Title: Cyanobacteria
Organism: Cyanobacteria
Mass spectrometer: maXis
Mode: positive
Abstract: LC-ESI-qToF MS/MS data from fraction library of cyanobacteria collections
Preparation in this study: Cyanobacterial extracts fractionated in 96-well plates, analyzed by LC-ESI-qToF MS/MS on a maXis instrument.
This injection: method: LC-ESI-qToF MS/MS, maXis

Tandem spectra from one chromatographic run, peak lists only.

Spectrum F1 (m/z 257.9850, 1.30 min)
89.9397 : 0.07
97.1025 : 0.07
101.9475 : 0.18
122.9235 : 0.07
133.1026 : 0.07
134.9545 : 0.41
135.9095 : 0.07
138.9370 : 0.08
148.0009 : 0.08
152.9661 : 0.07
154.9650 : 0.07
178.9439 : 1.00
180.9435 : 0.18
192.9986 : 0.08
196.9554 : 0.27
198.9612 : 0.13
212.9484 : 0.13
214.1276 : 0.08
215.9869 : 0.08
219.9155 : 0.07
229.0461 : 0.07
252.9510 : 0.10

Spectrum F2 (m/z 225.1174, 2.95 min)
111.1211 : 0.38
114.0895 : 0.35
141.0933 : 0.35
143.9605 : 0.32
149.0564 : 0.31
156.9413 : 0.30
163.1123 : 0.50
164.9169 : 0.33
167.0658 : 0.31
167.1096 : 0.42
179.1041 : 0.33
182.9765 : 0.28
184.9683 : 0.42
195.0450 : 0.35
195.1340 : 0.31
195.1840 : 0.36
198.0951 : 0.32
199.9764 : 0.30
203.0079 : 0.28
206.0908 : 0.28
207.0973 : 1.00
223.0943 : 0.81

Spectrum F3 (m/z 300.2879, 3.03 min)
140.1414 : 1.00
171.1243 : 0.73
190.8458 : 0.28
195.1037 : 0.32
209.1507 : 0.29
214.1051 : 0.26
217.0743 : 0.34
223.0936 : 0.52
225.1120 : 0.27
227.0602 : 0.27
227.1982 : 0.28
234.0503 : 0.34
243.1533 : 0.24
244.1132 : 0.33
255.1082 : 0.26
257.2417 : 0.26
264.2336 : 0.25
264.7289 : 0.28
265.1386 : 0.34
273.0873 : 0.25
275.2037 : 0.25
295.2783 : 0.27

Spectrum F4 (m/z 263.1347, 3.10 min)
101.0030 : 0.66
120.9765 : 0.56
125.0569 : 0.53
135.1138 : 0.53
143.0862 : 0.51
167.0839 : 0.52
177.1385 : 0.55
177.8385 : 0.61
184.0443 : 0.50
199.1751 : 0.54
201.1322 : 0.60
214.1037 : 0.95
217.0360 : 0.52
217.0797 : 1.00
223.0559 : 0.52
227.0750 : 0.51
233.1153 : 0.81
238.1665 : 0.53
247.0839 : 0.58
247.1300 : 0.59
248.0595 : 0.53
261.1331 : 0.85

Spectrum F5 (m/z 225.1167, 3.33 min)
107.0870 : 0.22
109.1017 : 0.39
121.0968 : 0.45
123.1130 : 0.27
142.0643 : 0.24
143.9600 : 0.22
147.1206 : 0.44
148.1193 : 0.30
149.0967 : 0.54
151.0743 : 0.22
153.0363 : 0.24
158.0604 : 0.20
161.9678 : 0.21
165.1261 : 1.00
170.0738 : 0.19
171.0583 : 0.26
177.0827 : 0.27
179.1078 : 0.31
193.1732 : 0.19
203.0589 : 0.26
207.1362 : 0.31
223.1265 : 0.30

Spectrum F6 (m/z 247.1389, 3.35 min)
98.0918 : 0.79
132.9973 : 0.84
135.1035 : 0.85
140.1469 : 0.79
149.0589 : 0.68
156.0226 : 1.00
162.0565 : 0.71
165.0678 : 0.92
166.9964 : 0.74
168.0630 : 0.87
168.9207 : 0.69
173.0091 : 0.69
186.1021 : 0.74
190.0957 : 0.71
190.1313 : 0.76
191.0573 : 0.85
200.1088 : 0.79
203.1510 : 0.73
215.0378 : 0.71
217.0388 : 0.74
229.1599 : 0.73
245.2659 : 0.90

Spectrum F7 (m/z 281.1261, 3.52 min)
100.0781 : 0.03
101.0021 : 0.10
107.0858 : 0.02
114.8624 : 0.02
134.0644 : 0.02
139.1119 : 0.02
193.2230 : 0.02
201.1292 : 0.02
203.1043 : 1.00
204.1072 : 0.20
205.1032 : 0.03
205.1223 : 0.04
221.1178 : 0.13
261.1492 : 0.02
279.2074 : 0.03
281.1263 : 0.07

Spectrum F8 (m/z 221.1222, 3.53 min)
99.0323 : 0.09
107.0836 : 0.13
155.0866 : 0.09
162.9785 : 0.12
163.1160 : 0.18
165.1342 : 0.12
169.0525 : 0.10
170.9677 : 0.10
178.9456 : 0.18
181.1212 : 0.13
185.0689 : 0.10
191.0764 : 0.09
191.1397 : 0.09
197.0486 : 0.09
200.2100 : 0.11
201.1183 : 0.10
202.0787 : 0.11
203.1036 : 1.00
204.1057 : 0.15
205.1202 : 0.12
205.9592 : 0.13
207.1291 : 0.13

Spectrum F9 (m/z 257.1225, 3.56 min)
135.1140 : 0.08
156.1467 : 0.05
160.0407 : 0.05
161.0469 : 0.06
162.0994 : 0.05
163.1104 : 0.14
180.1335 : 0.05
181.1215 : 1.00
181.8553 : 0.05
182.1227 : 0.05
193.0900 : 0.06
197.1175 : 0.05
210.0726 : 0.07
217.0209 : 0.05
219.0724 : 0.05
219.1195 : 0.05
221.0476 : 0.05
237.1474 : 0.05
239.0331 : 0.05
248.1016 : 0.05
255.1116 : 0.05
255.1884 : 0.05

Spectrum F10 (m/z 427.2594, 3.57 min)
133.0981 : 0.05
166.1305 : 0.05
197.0653 : 0.05
200.1225 : 0.05
203.1042 : 0.29
211.0633 : 0.05
228.9560 : 0.05
229.1284 : 0.05
240.2964 : 0.07
243.9012 : 0.05
247.1301 : 1.00
248.1330 : 0.15
249.1058 : 0.10
249.1401 : 0.11
250.1782 : 0.07
273.0570 : 0.06
279.1189 : 0.05
279.1721 : 0.05
280.1507 : 0.07
331.1570 : 0.05
363.1637 : 0.06
425.1668 : 0.05

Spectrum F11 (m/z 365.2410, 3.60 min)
105.0626 : 0.18
137.1002 : 0.28
155.1112 : 0.18
164.1048 : 0.16
181.1239 : 0.37
193.1673 : 0.17
194.0924 : 0.17
195.0391 : 0.17
203.1005 : 0.37
209.1187 : 0.30
237.1166 : 0.18
260.7565 : 0.26
305.1121 : 0.18
316.6751 : 0.16
318.0899 : 0.18
321.0619 : 0.20
321.7959 : 0.20
322.9833 : 0.19
328.2440 : 0.16
350.2697 : 0.42
362.2613 : 0.22
363.2130 : 1.00

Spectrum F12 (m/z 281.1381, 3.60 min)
99.0559 : 0.02
100.0728 : 0.03
101.0024 : 0.06
103.0009 : 0.02
161.9903 : 0.03
164.9243 : 0.02
181.1276 : 0.03
191.1010 : 0.02
200.1055 : 0.02
203.1032 : 1.00
204.1091 : 0.23
204.1491 : 0.02
205.0962 : 0.02
221.1123 : 0.11
222.1192 : 0.03
261.1143 : 0.02
279.1173 : 0.04
279.1650 : 0.02

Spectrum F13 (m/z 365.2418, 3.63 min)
123.0803 : 0.31
123.1179 : 0.24
149.0951 : 0.16
161.1024 : 0.22
201.0724 : 0.17
203.1051 : 0.30
265.0746 : 0.17
265.1427 : 0.18
279.1653 : 0.17
289.1403 : 0.18
289.9118 : 0.17
299.1184 : 0.17
307.3761 : 0.17
311.1247 : 0.17
315.0479 : 0.18
319.1664 : 0.18
324.1064 : 0.16
325.1681 : 0.16
336.1704 : 0.16
363.1178 : 0.21
363.1775 : 0.59
363.2126 : 1.00

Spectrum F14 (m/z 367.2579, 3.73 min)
123.1179 : 0.19
161.1100 : 0.16
177.1222 : 0.14
187.0859 : 0.13
189.0485 : 0.13
197.0987 : 0.15
200.0971 : 0.16
201.0866 : 0.14
203.1040 : 0.18
205.0089 : 0.14
225.1620 : 0.13
226.1487 : 0.15
234.1531 : 0.14
257.1364 : 0.15
265.1751 : 0.15
267.1656 : 0.14
304.0874 : 0.13
313.0058 : 0.13
315.8398 : 0.13
364.8523 : 0.13
365.2261 : 1.00
365.3540 : 0.26

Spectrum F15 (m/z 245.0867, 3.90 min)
91.9195 : 0.12
140.1423 : 0.09
140.1658 : 0.12
148.0838 : 0.10
151.0730 : 0.09
153.0512 : 0.10
153.9908 : 0.10
165.0015 : 0.10
165.0858 : 0.11
165.9796 : 0.09
166.9792 : 0.11
168.8186 : 0.10
171.0748 : 0.10
175.0871 : 0.12
179.1076 : 0.11
185.0394 : 0.10
203.1052 : 1.00
204.1073 : 0.15
205.0608 : 0.10
216.2041 : 0.10
221.1138 : 0.17
243.0993 : 0.15

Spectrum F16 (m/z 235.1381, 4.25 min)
79.0804 : 0.67
95.0483 : 0.59
107.0867 : 0.54
109.1085 : 0.62
113.0436 : 0.56
122.0579 : 0.88
131.0805 : 0.59
133.0292 : 0.61
135.0549 : 0.63
139.1118 : 0.52
146.0679 : 0.52
154.9725 : 0.57
154.9998 : 0.52
156.9760 : 0.56
163.1095 : 0.55
184.0683 : 0.63
201.1657 : 0.56
211.0864 : 0.54
214.0580 : 0.65
224.9561 : 0.65
233.1177 : 0.82
233.1501 : 1.00

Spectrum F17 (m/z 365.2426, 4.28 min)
140.9631 : 0.08
161.1050 : 0.08
179.0293 : 0.08
184.0683 : 0.07
207.1393 : 0.08
209.0815 : 0.08
209.1221 : 0.07
217.1207 : 0.07
221.1542 : 0.08
232.1353 : 0.08
241.1055 : 0.07
247.1353 : 0.07
254.9178 : 0.10
264.0356 : 0.11
282.9929 : 0.08
285.9639 : 0.07
307.0798 : 0.08
308.7877 : 0.09
323.9169 : 0.08
343.9037 : 0.07
344.2396 : 0.08
363.2140 : 1.00

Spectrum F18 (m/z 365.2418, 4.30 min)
127.1119 : 0.11
145.0978 : 0.11
158.9625 : 0.12
165.1265 : 0.19
169.1043 : 0.17
207.1435 : 0.13
209.1593 : 0.11
217.1179 : 0.14
258.0929 : 0.12
267.1985 : 0.11
268.9811 : 0.11
271.9894 : 0.14
276.1642 : 0.12
287.1654 : 0.12
291.1505 : 0.12
292.1328 : 0.11
299.1276 : 0.12
300.9237 : 0.11
334.2213 : 0.13
345.1822 : 0.11
363.1640 : 0.19
363.2126 : 1.00

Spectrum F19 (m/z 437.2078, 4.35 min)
109.0608 : 0.59
111.0444 : 0.72
151.0336 : 0.59
155.1015 : 0.66
177.0911 : 0.58
181.1314 : 0.74
225.0787 : 0.55
237.1507 : 0.55
276.0782 : 0.67
281.1779 : 0.63
311.8979 : 0.66
330.1403 : 0.57
347.2116 : 0.61
361.1659 : 1.00
368.2414 : 0.59
390.1647 : 0.62
393.1780 : 0.59
401.8167 : 0.70
407.7030 : 0.87
410.9890 : 0.59
422.1888 : 0.57
434.2077 : 1.00

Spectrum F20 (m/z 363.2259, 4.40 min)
97.0635 : 0.18
123.1181 : 0.17
137.0958 : 0.16
149.0978 : 0.18
162.2111 : 0.18
177.0590 : 0.17
180.1109 : 0.18
197.9719 : 0.16
199.8639 : 0.18
213.1362 : 0.23
214.0117 : 0.18
232.0810 : 0.16
250.0793 : 0.18
265.1230 : 0.20
279.1925 : 0.26
319.1955 : 0.31
334.9716 : 0.19
335.2995 : 0.18
343.0520 : 0.18
357.6589 : 0.17
361.1606 : 0.66
361.1980 : 1.00

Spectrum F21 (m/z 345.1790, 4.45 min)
118.9553 : 0.28
136.0481 : 0.28
145.0994 : 0.28
149.0561 : 0.40
149.0901 : 0.45
151.1116 : 0.29
155.1053 : 0.61
177.0522 : 0.51
211.1333 : 0.72
221.1924 : 0.36
265.1458 : 0.30
271.2082 : 0.30
273.8960 : 0.32
275.2020 : 0.53
293.2096 : 0.96
298.0952 : 0.32
322.7606 : 0.29
325.2321 : 0.67
328.0311 : 0.30
343.1458 : 0.46
343.1863 : 0.47
343.2208 : 1.00

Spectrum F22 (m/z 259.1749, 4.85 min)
101.9483 : 0.57
119.0858 : 0.85
131.0893 : 0.75
140.1420 : 0.79
145.1074 : 0.69
147.0801 : 0.75
147.1115 : 0.67
151.0777 : 0.72
152.9500 : 1.00
176.9635 : 0.73
178.9905 : 0.75
179.9606 : 0.64
189.1226 : 0.72
189.1637 : 0.75
190.0928 : 0.75
196.0943 : 0.88
197.1269 : 0.66
198.9250 : 0.64
199.1513 : 0.67
214.1688 : 0.69
231.2145 : 0.61
257.1941 : 0.85

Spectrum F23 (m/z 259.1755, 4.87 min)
119.0845 : 0.91
129.0920 : 0.77
133.1019 : 0.77
142.1709 : 0.79
151.1461 : 0.82
159.1180 : 0.96
164.9679 : 0.86
165.1299 : 0.79
183.1406 : 0.77
191.0791 : 0.91
191.1385 : 0.79
198.9755 : 0.81
200.1085 : 0.75
207.1749 : 0.91
217.0914 : 0.77
219.1284 : 0.89
223.0616 : 1.00
229.0947 : 0.93
230.0989 : 0.77
251.0588 : 0.82
255.2135 : 0.86
257.1919 : 0.91

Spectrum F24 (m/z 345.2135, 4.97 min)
64.9707 : 0.25
141.0719 : 0.21
150.0995 : 0.21
155.1065 : 0.37
157.0659 : 0.27
159.0829 : 0.24
160.0836 : 0.32
162.9241 : 0.22
205.1032 : 0.25
217.0797 : 0.24
235.0984 : 0.27
249.1482 : 0.27
277.1474 : 0.28
278.8897 : 0.25
292.9940 : 0.23
308.2180 : 0.30
309.2357 : 0.23
317.1432 : 0.27
323.9852 : 0.29
339.1332 : 0.27
343.1858 : 0.42
343.2234 : 1.00

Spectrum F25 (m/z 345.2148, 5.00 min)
107.0828 : 0.20
113.0967 : 0.22
123.1160 : 0.20
150.0130 : 0.25
150.0984 : 0.25
170.1310 : 0.20
191.1455 : 0.23
197.1243 : 0.20
210.1163 : 0.19
219.1081 : 0.21
231.1027 : 0.29
235.1279 : 0.39
244.1472 : 0.23
245.1497 : 0.22
247.1670 : 0.22
287.0829 : 0.28
291.0964 : 0.19
320.8691 : 0.19
322.9117 : 0.20
325.2263 : 0.22
343.1363 : 0.29
343.2254 : 1.00

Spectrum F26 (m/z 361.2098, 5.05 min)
107.9680 : 0.38
121.0595 : 0.39
122.0601 : 0.43
136.0535 : 0.44
157.0958 : 0.50
165.1275 : 0.42
180.1068 : 0.40
203.1028 : 0.66
207.0374 : 0.39
217.1159 : 0.58
223.8916 : 0.40
225.0845 : 0.44
226.9427 : 0.47
249.1463 : 0.63
278.9028 : 0.42
284.1660 : 0.40
285.1768 : 0.46
299.1951 : 0.64
317.1708 : 0.44
339.0634 : 0.40
346.1996 : 0.48
359.1847 : 1.00

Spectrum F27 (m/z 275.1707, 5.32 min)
116.9753 : 0.37
144.0782 : 0.38
145.1145 : 0.44
147.1162 : 0.36
147.1331 : 0.32
157.1157 : 0.33
159.1204 : 0.33
189.0130 : 0.32
191.1412 : 0.52
199.1127 : 0.36
210.8783 : 0.38
215.1434 : 0.32
229.1036 : 0.33
234.9518 : 0.69
236.0545 : 0.41
236.9390 : 0.38
239.1839 : 0.38
246.2006 : 0.32
254.1525 : 0.37
273.1220 : 0.44
273.1482 : 1.00
273.1822 : 0.32

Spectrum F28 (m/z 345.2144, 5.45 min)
111.0843 : 0.22
121.0728 : 0.19
147.0391 : 0.20
152.9255 : 0.19
165.1215 : 0.21
177.0960 : 0.25
199.1554 : 0.31
229.1130 : 0.19
237.0466 : 0.20
254.0703 : 0.20
273.1534 : 0.22
277.2006 : 0.30
287.1618 : 0.19
309.1729 : 0.21
313.1754 : 0.22
314.2189 : 0.22
315.1581 : 0.18
315.1898 : 0.25
325.1400 : 0.21
329.0709 : 0.19
343.1855 : 0.62
343.2257 : 1.00

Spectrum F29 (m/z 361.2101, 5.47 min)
112.9933 : 0.09
135.0830 : 0.12
151.0781 : 0.10
158.9645 : 0.20
175.0379 : 0.14
177.1335 : 0.10
180.1101 : 0.15
187.0711 : 0.15
191.1458 : 0.10
209.1154 : 0.10
226.9459 : 0.13
235.1236 : 0.15
263.1317 : 0.11
291.2056 : 0.10
315.1577 : 0.64
316.1606 : 0.14
319.1464 : 0.10
324.8142 : 0.10
339.1892 : 0.10
344.1950 : 0.22
359.1836 : 1.00
359.2329 : 0.25

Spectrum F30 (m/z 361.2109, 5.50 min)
78.9709 : 0.08
121.1014 : 0.08
148.1274 : 0.08
158.9646 : 0.08
178.1255 : 0.09
187.0696 : 0.11
191.1402 : 0.08
192.9495 : 0.09
198.1178 : 0.10
203.1018 : 0.09
209.1158 : 0.18
215.1021 : 0.15
224.0740 : 0.09
226.9538 : 0.19
231.1332 : 0.12
261.1566 : 0.10
277.1711 : 0.08
315.1589 : 0.70
316.1588 : 0.15
343.1889 : 0.11
346.1820 : 0.08
359.1823 : 1.00

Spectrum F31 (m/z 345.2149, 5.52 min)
90.8804 : 0.12
111.0842 : 0.14
113.0225 : 0.12
123.0739 : 0.13
135.0849 : 0.12
135.1081 : 0.11
157.0684 : 0.11
165.0933 : 0.12
189.0953 : 0.12
191.1416 : 0.19
215.8352 : 0.12
242.9790 : 0.12
244.0879 : 0.18
245.1245 : 0.12
264.9324 : 0.15
265.1106 : 0.11
265.1365 : 0.12
265.1786 : 0.14
295.1888 : 0.13
342.7938 : 0.13
343.1903 : 1.00
343.2231 : 0.56

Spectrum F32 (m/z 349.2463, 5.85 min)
119.0838 : 0.07
125.0070 : 0.07
125.0983 : 0.05
128.9566 : 0.06
163.0794 : 0.06
165.1294 : 0.06
171.1295 : 0.06
205.1606 : 0.06
213.0376 : 0.06
224.8074 : 0.06
226.0835 : 0.05
245.1561 : 0.08
267.1924 : 0.06
272.0522 : 0.06
273.2945 : 0.07
287.1572 : 0.08
309.1313 : 0.06
319.1923 : 0.06
332.9423 : 0.06
343.1224 : 0.06
347.1805 : 0.08
347.2201 : 1.00

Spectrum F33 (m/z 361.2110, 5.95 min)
107.9661 : 0.30
135.0757 : 0.30
145.1026 : 0.31
163.0995 : 0.31
165.0959 : 0.37
187.0691 : 0.31
226.9504 : 0.31
229.1159 : 0.41
249.1530 : 0.35
250.1515 : 0.39
269.1901 : 0.34
276.7997 : 0.36
285.1827 : 0.43
286.1896 : 0.47
288.0378 : 0.29
313.2120 : 0.49
315.1554 : 1.00
316.1562 : 0.71
336.2950 : 0.34
345.2003 : 0.52
359.1355 : 0.43
359.2169 : 0.58

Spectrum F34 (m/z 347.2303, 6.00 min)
105.0717 : 0.18
110.1066 : 0.16
125.0602 : 0.21
127.0423 : 0.21
137.1049 : 0.19
149.0344 : 0.17
173.1005 : 0.23
193.1288 : 0.17
227.1466 : 0.16
231.1387 : 0.17
241.0962 : 0.24
251.0777 : 0.18
252.1638 : 0.19
307.1425 : 0.17
309.1760 : 0.17
312.1931 : 0.19
324.2430 : 0.20
328.3272 : 0.22
331.2432 : 0.20
341.8913 : 0.17
345.1687 : 0.39
345.2036 : 1.00

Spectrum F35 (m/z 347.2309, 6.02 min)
111.0444 : 0.10
121.0662 : 0.11
160.0056 : 0.11
165.1263 : 0.21
171.9086 : 0.14
201.1518 : 0.11
209.0845 : 0.13
219.0667 : 0.14
249.1514 : 0.10
267.2050 : 0.14
271.0023 : 0.11
291.1539 : 0.10
292.2451 : 0.11
293.1065 : 0.12
297.3677 : 0.11
313.2188 : 0.12
326.8684 : 0.10
331.1646 : 0.10
343.1876 : 0.15
344.2301 : 0.10
345.1612 : 0.10
345.2022 : 1.00

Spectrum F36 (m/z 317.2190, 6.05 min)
115.0398 : 0.17
117.0229 : 0.16
139.1192 : 0.14
148.0835 : 0.22
159.1134 : 0.14
160.0915 : 0.14
165.0881 : 0.46
169.9832 : 0.14
198.0982 : 0.19
204.1442 : 0.16
206.0482 : 0.19
213.1888 : 0.15
216.1165 : 0.15
227.1142 : 0.17
243.1719 : 0.24
245.2247 : 0.15
285.1821 : 1.00
286.1909 : 0.14
299.1990 : 0.81
300.2052 : 0.31
301.2137 : 0.17
302.1934 : 0.14

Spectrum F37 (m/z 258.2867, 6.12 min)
61.0109 : 0.40
105.0657 : 0.34
109.0983 : 0.29
110.9585 : 0.33
127.0738 : 0.28
133.0996 : 0.31
140.9515 : 0.28
145.1075 : 0.35
158.9751 : 0.26
179.9628 : 0.28
185.0636 : 0.28
190.0792 : 0.31
195.1054 : 0.26
197.1354 : 0.37
207.1723 : 0.28
219.1006 : 0.29
223.0796 : 0.31
227.0809 : 0.29
233.9370 : 0.27
240.2752 : 0.32
256.2636 : 0.43
256.2975 : 1.00

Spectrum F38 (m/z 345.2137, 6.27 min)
99.0443 : 0.53
110.1110 : 0.55
169.1218 : 0.60
177.0219 : 0.57
205.1718 : 0.62
217.1562 : 0.65
220.1080 : 0.56
223.0827 : 0.56
235.1444 : 0.53
237.2122 : 0.52
246.1104 : 0.78
249.1548 : 0.56
257.1379 : 0.60
263.2055 : 0.65
267.0106 : 0.56
270.1643 : 0.74
276.9246 : 0.57
301.1755 : 1.00
302.1859 : 0.53
326.2680 : 0.57
329.2118 : 0.69
343.1904 : 1.00

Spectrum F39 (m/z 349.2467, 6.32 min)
127.0763 : 0.10
137.0960 : 0.09
165.1295 : 0.08
167.0662 : 0.08
209.0937 : 0.11
219.0201 : 0.09
220.9359 : 0.09
231.9086 : 0.08
232.0208 : 0.08
235.1347 : 0.08
239.1385 : 0.11
243.7373 : 0.10
271.1766 : 0.10
274.0488 : 0.12
280.1749 : 0.09
296.0999 : 0.11
301.1832 : 0.08
305.2037 : 0.09
310.1787 : 0.08
311.2418 : 0.09
312.3207 : 0.09
347.2199 : 1.00

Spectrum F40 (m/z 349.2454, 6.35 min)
105.0658 : 0.12
107.9683 : 0.12
123.1204 : 0.12
133.0961 : 0.12
143.0840 : 0.14
146.0706 : 0.14
149.1295 : 0.11
187.9477 : 0.15
197.0434 : 0.15
263.1249 : 0.13
267.2119 : 0.12
271.1665 : 0.12
272.2951 : 0.14
282.8997 : 0.12
287.1841 : 0.14
303.1912 : 0.12
319.6866 : 0.13
321.1403 : 0.14
329.2156 : 0.26
330.3831 : 0.15
347.2204 : 1.00
347.2578 : 0.21

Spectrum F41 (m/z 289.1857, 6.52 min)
105.0680 : 0.18
107.0173 : 0.19
153.0984 : 0.17
161.1311 : 0.17
176.1154 : 0.19
179.0994 : 0.20
181.1230 : 0.18
183.1845 : 0.15
189.1343 : 0.16
198.1967 : 0.17
201.0341 : 0.19
212.0892 : 0.18
215.1466 : 0.16
220.9340 : 0.18
227.9584 : 0.15
233.1534 : 0.15
253.1679 : 0.16
271.1705 : 0.17
275.1971 : 0.18
287.1588 : 0.21
287.2058 : 0.16
287.3122 : 1.00

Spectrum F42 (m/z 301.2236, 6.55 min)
135.0807 : 0.13
163.1247 : 0.23
167.0971 : 0.17
181.1266 : 0.14
182.9742 : 0.14
184.8691 : 0.14
193.1212 : 0.13
203.1077 : 0.17
209.1052 : 0.14
238.9447 : 0.14
255.2556 : 0.17
258.1448 : 0.13
258.2471 : 0.16
258.2837 : 0.15
259.8842 : 0.17
263.1899 : 0.15
264.2403 : 0.13
265.1891 : 0.14
283.2618 : 0.19
291.0833 : 0.14
299.1304 : 0.14
299.1992 : 1.00

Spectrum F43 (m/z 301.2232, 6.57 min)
64.0166 : 0.11
105.0679 : 0.14
111.1201 : 0.15
123.1139 : 0.12
137.0999 : 0.13
163.0744 : 0.13
167.1124 : 0.12
191.1017 : 0.12
193.1183 : 0.16
203.0395 : 0.12
204.9754 : 0.17
209.0447 : 0.14
225.1001 : 0.12
230.9215 : 0.12
239.0184 : 0.11
253.9344 : 0.13
257.0776 : 0.12
258.1734 : 0.19
271.1831 : 0.15
295.1108 : 0.12
299.1454 : 0.20
299.1979 : 1.00

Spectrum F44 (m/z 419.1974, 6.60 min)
140.1162 : 0.69
148.9204 : 0.74
153.0855 : 0.68
173.8530 : 0.92
187.0263 : 0.77
212.0710 : 0.76
217.0857 : 0.74
250.8761 : 0.65
265.1431 : 0.81
267.0620 : 0.66
294.1366 : 0.76
321.1934 : 0.69
343.2141 : 0.69
350.8961 : 0.71
376.2442 : 0.76
380.2467 : 0.71
382.0808 : 0.68
398.2699 : 0.71
400.3580 : 0.73
402.2031 : 1.00
403.1985 : 0.84
417.2512 : 1.00

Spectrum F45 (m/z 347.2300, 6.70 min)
123.0697 : 0.07
139.1122 : 0.07
158.9477 : 0.08
161.1080 : 0.08
181.0408 : 0.07
195.1009 : 0.08
209.1231 : 0.07
233.1043 : 0.07
235.1386 : 0.07
260.2659 : 0.09
272.2887 : 0.07
273.1302 : 0.08
277.9272 : 0.07
295.1757 : 0.08
301.1108 : 0.07
303.1866 : 0.08
304.1821 : 0.07
313.8419 : 0.09
320.7518 : 0.08
321.7507 : 0.09
340.1831 : 0.07
345.2040 : 1.00

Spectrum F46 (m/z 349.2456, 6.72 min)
127.0787 : 0.03
177.8893 : 0.02
186.8119 : 0.02
202.1359 : 0.03
203.0850 : 0.03
209.1168 : 0.03
214.9975 : 0.03
234.9436 : 0.02
258.1193 : 0.02
265.1439 : 0.02
283.1949 : 0.03
287.2049 : 0.05
305.0648 : 0.02
329.1909 : 0.03
332.2314 : 0.02
347.2200 : 1.00

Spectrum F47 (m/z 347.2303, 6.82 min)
61.9692 : 0.17
132.9835 : 0.16
133.1052 : 0.18
158.9676 : 0.17
167.0659 : 0.16
187.1516 : 0.21
209.1163 : 0.41
220.1434 : 0.17
229.0919 : 0.21
229.1311 : 0.16
234.1231 : 0.18
234.8210 : 0.15
242.8831 : 0.15
249.1013 : 0.18
254.9118 : 0.16
286.1628 : 0.22
314.8543 : 0.16
323.6810 : 0.17
330.2057 : 0.23
336.6712 : 0.18
345.2045 : 1.00
345.2588 : 0.26

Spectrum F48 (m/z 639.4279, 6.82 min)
149.0662 : 0.57
185.0771 : 0.58
203.1384 : 0.68
225.9486 : 0.65
271.1466 : 0.65
271.1696 : 0.65
291.1676 : 0.64
301.1400 : 0.91
315.1510 : 0.59
338.1409 : 0.64
365.2365 : 1.00
427.2466 : 0.71
430.1437 : 0.61
443.2912 : 0.64
454.8137 : 0.58
488.2213 : 0.58
499.7093 : 0.96
503.2527 : 0.70
553.3150 : 0.67
574.3053 : 0.67
637.2728 : 0.74
637.3281 : 0.71

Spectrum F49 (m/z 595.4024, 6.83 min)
109.0629 : 0.67
127.0380 : 0.65
155.0686 : 0.81
243.1192 : 0.70
251.1947 : 0.74
261.1461 : 0.87
263.1280 : 0.80
293.2090 : 0.83
293.2975 : 0.85
319.1777 : 0.65
321.1935 : 0.65
343.1921 : 0.67
353.0664 : 0.65
363.8131 : 0.67
368.0813 : 0.74
391.1091 : 0.67
400.7007 : 0.65
439.2940 : 0.74
451.9362 : 0.72
507.9070 : 1.00
549.2756 : 0.69
571.3899 : 0.87

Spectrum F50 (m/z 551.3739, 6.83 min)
141.0602 : 0.71
157.0436 : 0.69
216.9187 : 0.86
217.1180 : 0.69
235.1230 : 0.80
244.1409 : 0.76
277.1761 : 0.68
287.1478 : 0.75
292.9261 : 0.66
304.1886 : 0.71
309.1834 : 0.97
331.1576 : 0.69
367.8599 : 0.73
369.1704 : 1.00
431.1309 : 0.76
465.2448 : 0.78
466.2448 : 0.71
489.2510 : 0.73
502.9446 : 0.78
511.0518 : 0.92
543.2514 : 0.68
549.2802 : 0.95

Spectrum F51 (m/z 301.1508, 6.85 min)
121.1517 : 0.66
136.0654 : 0.92
145.1004 : 0.76
147.1189 : 0.75
149.0979 : 0.66
161.9477 : 0.73
163.0540 : 1.00
173.0642 : 0.80
180.9790 : 0.75
183.0682 : 0.90
193.1596 : 0.68
207.1381 : 0.66
220.9416 : 0.85
222.0851 : 0.71
229.9696 : 0.73
235.1293 : 0.76
245.0798 : 0.70
257.1508 : 0.66
265.0721 : 0.66
286.1159 : 0.81
299.0213 : 0.75
299.2050 : 0.80

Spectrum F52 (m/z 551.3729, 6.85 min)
90.9830 : 0.73
95.0427 : 0.71
141.0556 : 0.58
165.1277 : 0.86
181.0942 : 0.67
186.0859 : 0.74
199.0882 : 0.53
201.0730 : 0.56
205.1206 : 0.86
259.1175 : 0.64
265.1758 : 0.56
271.1534 : 0.76
287.1512 : 0.71
299.9685 : 0.53
307.1501 : 0.76
331.1868 : 0.56
362.0729 : 0.68
367.8945 : 0.59
425.2144 : 0.70
465.2442 : 1.00
466.9016 : 0.62
549.3972 : 0.79

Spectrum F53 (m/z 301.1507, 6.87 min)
59.0615 : 0.69
99.9873 : 0.49
121.1011 : 0.67
123.1216 : 0.52
162.0031 : 0.54
187.0833 : 0.59
188.1520 : 0.63
192.1509 : 0.49
203.1211 : 0.50
205.1259 : 0.59
223.1123 : 1.00
224.1181 : 0.87
237.1659 : 0.57
245.0839 : 0.95
258.2812 : 0.52
259.0753 : 0.54
282.1398 : 0.55
282.9193 : 0.54
283.1570 : 0.54
285.1869 : 0.49
298.3087 : 0.87
299.1989 : 0.74

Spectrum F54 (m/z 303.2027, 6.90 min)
107.9700 : 0.13
111.0820 : 0.12
121.0966 : 0.13
123.0847 : 0.11
158.1001 : 0.11
162.1855 : 0.11
163.1120 : 0.10
179.9635 : 0.12
183.1189 : 0.11
189.1596 : 0.11
228.1014 : 0.13
229.8060 : 0.11
244.1840 : 0.11
245.0837 : 0.12
245.1616 : 0.11
248.1750 : 0.11
279.0389 : 0.12
282.9659 : 0.13
285.1766 : 0.11
295.2328 : 0.10
301.1396 : 1.00
301.2159 : 0.20

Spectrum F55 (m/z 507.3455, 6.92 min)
111.0337 : 0.55
121.1032 : 0.50
206.0532 : 0.48
215.0665 : 0.61
216.9240 : 0.59
221.1096 : 0.53
226.9477 : 0.53
235.0554 : 0.55
243.1493 : 0.55
245.1210 : 0.66
261.0973 : 0.54
274.1037 : 0.55
275.1724 : 0.57
289.1361 : 0.48
300.2159 : 0.53
314.9560 : 0.50
317.1463 : 0.48
325.1859 : 0.49
381.1844 : 1.00
422.8427 : 0.51
466.0404 : 0.54
484.5155 : 0.53

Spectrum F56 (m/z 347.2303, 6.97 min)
128.9543 : 0.09
149.0930 : 0.07
163.0818 : 0.08
179.0349 : 0.08
183.1301 : 0.07
192.9521 : 0.08
205.0892 : 0.07
209.1250 : 0.08
212.9125 : 0.09
237.1662 : 0.09
248.9600 : 0.09
265.0655 : 0.10
267.0328 : 0.09
277.9269 : 0.08
283.1675 : 0.07
287.8792 : 0.07
313.1755 : 0.08
329.2062 : 0.14
330.2191 : 0.11
342.9157 : 0.07
345.1307 : 0.08
345.2038 : 1.00

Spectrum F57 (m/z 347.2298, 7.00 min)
107.9702 : 0.08
145.0188 : 0.09
181.0833 : 0.07
190.0956 : 0.07
192.1452 : 0.10
235.1261 : 0.07
257.1251 : 0.08
273.1758 : 0.08
278.8467 : 0.07
287.2041 : 0.07
289.0183 : 0.07
290.9299 : 0.07
293.2260 : 0.11
300.9239 : 0.10
301.1960 : 0.17
302.8674 : 0.08
316.1624 : 0.08
320.9117 : 0.07
329.2068 : 0.24
330.2092 : 0.07
338.2434 : 0.08
345.2030 : 1.00

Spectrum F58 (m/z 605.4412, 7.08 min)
175.0804 : 0.70
223.0881 : 0.74
226.9455 : 0.47
247.0929 : 0.81
257.1565 : 0.70
260.0948 : 0.66
265.0681 : 0.79
301.1408 : 0.74
308.2257 : 0.75
309.0288 : 0.77
315.0549 : 0.68
319.2173 : 1.00
320.2304 : 0.85
331.2263 : 0.60
339.1987 : 0.74
390.2231 : 0.74
480.2429 : 0.64
537.2915 : 0.72
587.3463 : 0.66
588.7894 : 0.66
603.3380 : 0.75
603.6754 : 0.72

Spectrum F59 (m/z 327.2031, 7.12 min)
105.0697 : 0.25
109.0255 : 0.30
123.0810 : 0.25
136.0955 : 0.27
149.1342 : 0.25
151.1070 : 0.26
161.0960 : 0.27
173.1310 : 0.27
205.1688 : 0.25
221.0094 : 0.27
233.1501 : 0.70
238.1203 : 0.29
239.1903 : 0.27
249.1766 : 0.28
283.1304 : 0.29
289.1198 : 0.27
291.2321 : 0.27
293.2143 : 1.00
294.2116 : 0.40
294.2716 : 0.27
310.3463 : 0.27
325.2207 : 0.64

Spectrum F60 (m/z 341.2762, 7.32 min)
109.1024 : 0.53
133.0983 : 0.54
137.0981 : 0.46
147.1139 : 0.46
155.0322 : 0.59
165.1291 : 0.48
185.0987 : 0.47
187.1107 : 0.57
203.1128 : 0.54
207.0998 : 1.00
215.9201 : 0.47
241.2325 : 0.49
253.9117 : 0.51
262.1067 : 0.54
272.9488 : 0.48
279.1458 : 0.48
296.1300 : 0.47
301.1448 : 0.66
302.1196 : 0.49
316.2095 : 0.49
338.3311 : 0.46
339.1540 : 0.48

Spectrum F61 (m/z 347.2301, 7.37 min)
121.0289 : 0.12
133.0621 : 0.11
159.1181 : 0.11
165.0882 : 0.10
173.0919 : 0.11
187.1080 : 0.10
217.1238 : 0.10
219.1386 : 0.21
220.1420 : 0.34
223.1390 : 0.10
226.1041 : 0.10
249.1429 : 0.18
261.1438 : 1.00
262.1511 : 0.27
270.3179 : 0.13
301.1812 : 0.26
302.1772 : 0.14
303.0475 : 0.10
306.2435 : 0.11
329.2079 : 0.16
345.2005 : 0.27
345.2436 : 0.15

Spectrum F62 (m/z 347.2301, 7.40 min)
77.0003 : 0.16
131.1010 : 0.15
140.8355 : 0.14
160.0256 : 0.17
172.9277 : 0.15
178.9867 : 0.14
181.1099 : 0.21
209.1170 : 0.32
215.1111 : 0.18
220.1419 : 0.22
261.1442 : 1.00
262.1468 : 0.23
266.0283 : 0.16
267.1983 : 0.16
289.2108 : 0.20
301.1743 : 0.34
315.1859 : 0.15
315.2248 : 0.19
327.2002 : 0.19
330.2182 : 0.15
345.2047 : 0.51
345.2328 : 0.30

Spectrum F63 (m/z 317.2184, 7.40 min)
105.0737 : 1.00
212.8860 : 0.68
230.8905 : 0.75
231.2021 : 0.74
239.0946 : 0.72
284.1894 : 0.77
300.2678 : 0.75
315.1495 : 0.85
315.1993 : 0.58
